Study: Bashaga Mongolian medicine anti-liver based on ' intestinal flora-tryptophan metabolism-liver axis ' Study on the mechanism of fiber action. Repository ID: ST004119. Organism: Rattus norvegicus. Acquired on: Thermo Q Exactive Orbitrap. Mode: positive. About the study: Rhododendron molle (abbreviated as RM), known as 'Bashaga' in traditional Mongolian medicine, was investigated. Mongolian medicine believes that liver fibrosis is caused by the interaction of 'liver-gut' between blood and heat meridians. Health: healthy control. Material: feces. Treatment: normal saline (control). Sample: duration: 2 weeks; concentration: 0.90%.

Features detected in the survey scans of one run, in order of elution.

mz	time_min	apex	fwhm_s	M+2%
109.5245	10.36	4.2e5	30	-
167.9822	10.36	4.1e5	40	-
109.5159	10.36	4.0e5	21	-
167.9864	10.36	3.8e5	36	-
211.0108	10.36	3.8e5	34	-
110.0244	10.36	3.2e5	40	-
155.9876	10.36	2.1e5	23	-
120.0259	10.40	2.0e6	64	-
112.5201	10.40	2.0e6	55	-
475.2858	10.40	1.8e6	23	-
111.5195	10.40	1.5e6	47	-
391.3212	10.40	1.4e6	6	-
647.4857	10.40	1.0e6	9	-
629.4756	10.40	1.0e6	13	-
659.4493	10.40	9.4e5	26	-
110.5208	10.40	8.3e5	55	-
130.1542	10.40	6.5e5	42	-
691.4759	10.40	6.2e5	23	-
357.2789	10.40	6.0e5	9	-
641.4397	10.40	5.3e5	9	-
543.3666	10.40	5.1e5	26	-
108.5181	10.40	5.1e5	53	-
369.3519	10.40	4.9e5	30	-
949.5632	10.40	4.7e5	17	-
589.4084	10.40	4.5e5	23	-
553.3904	10.40	4.4e5	17	-
100.9572	10.40	4.3e5	32	-
694.4951	10.40	4.2e5	21	-
517.3510	10.40	4.2e5	21	-
247.1669	10.40	3.9e5	42	-
112.5169	10.40	3.5e5	19	-
161.1327	10.40	3.5e5	11	-
513.4198	10.40	3.1e5	21	-
512.3801	10.40	2.9e5	45	-
498.3282	10.40	2.9e5	30	-
805.4840	10.40	2.8e5	64	-
571.3810	10.40	2.7e5	15	-
208.0155	10.40	2.5e5	40	-
427.3037	10.40	2.0e5	21	-
100.5106	10.43	1.4e6	40	-
481.2934	10.43	1.1e6	6	-
513.3380	10.43	1.1e6	21	-
439.3189	10.43	9.5e5	11	-
394.3317	10.43	8.1e5	9	-
398.2418	10.43	7.9e5	26	-
142.9838	10.43	6.5e5	38	-
386.3271	10.43	5.9e5	6	-
457.3510	10.43	5.5e5	11	-
485.3244	10.43	5.4e5	23	-
747.4429	10.43	4.7e5	38	-
457.3310	10.43	4.4e5	23	-
117.9600	10.43	4.4e5	30	-
658.4003	10.43	4.3e5	77	-
484.2757	10.43	3.9e5	38	-
453.3347	10.43	3.8e5	19	-
182.0225	10.43	3.6e5	81	-
587.3890	10.43	3.5e5	15	-
716.4426	10.43	3.0e5	17	-
215.9838	10.43	1.8e5	15	-
123.0795	10.47	1.9e6	13	-
140.9958	10.47	9.6e5	59	-
381.2050	10.47	8.9e5	13	-
587.4247	10.47	8.5e5	13	-
133.5303	10.47	7.8e5	43	-
189.1641	10.47	6.4e5	15	-
165.9911	10.47	6.0e5	68	-
185.0078	10.47	5.3e5	68	-
473.3628	10.47	4.8e5	11	-
471.3455	10.47	3.4e5	11	-
387.3624	10.47	3.4e5	19	-
470.2758	10.47	2.9e5	49	-
341.2300	10.47	2.1e5	17	-
531.4065	10.47	2.0e5	11	-
495.3449	10.51	1.7e6	11	-
565.4104	10.51	1.4e6	9	-
110.5190	10.51	6.9e5	55	-
182.0181	10.51	5.8e5	45	-
224.0119	10.51	5.4e5	45	-
193.1590	10.51	4.1e5	9	-
501.3581	10.51	4.0e5	17	-
143.9591	10.51	2.6e5	36	-
630.4789	10.51	2.5e5	15	-
243.0027	10.51	2.4e5	17	-
589.4830	10.51	2.0e5	32	-
528.3186	10.51	1.3e5	28	-
223.9886	10.54	1.9e6	66	-
543.3981	10.54	1.4e6	9	-
130.5336	10.54	1.3e6	43	-
455.3154	10.54	1.2e6	9	-
661.4652	10.54	1.2e6	28	-
141.9588	10.54	1.0e6	47	-
643.4554	10.54	9.7e5	23	-
545.8759	10.54	7.9e5	6	-
613.4445	10.54	6.6e5	17	-
631.4546	10.54	5.4e5	21	-
657.4338	10.54	4.7e5	19	-
571.3986	10.54	3.8e5	19	-
203.0219	10.54	3.8e5	49	-
110.0165	10.54	3.7e5	40	-
519.3667	10.54	3.7e5	34	-
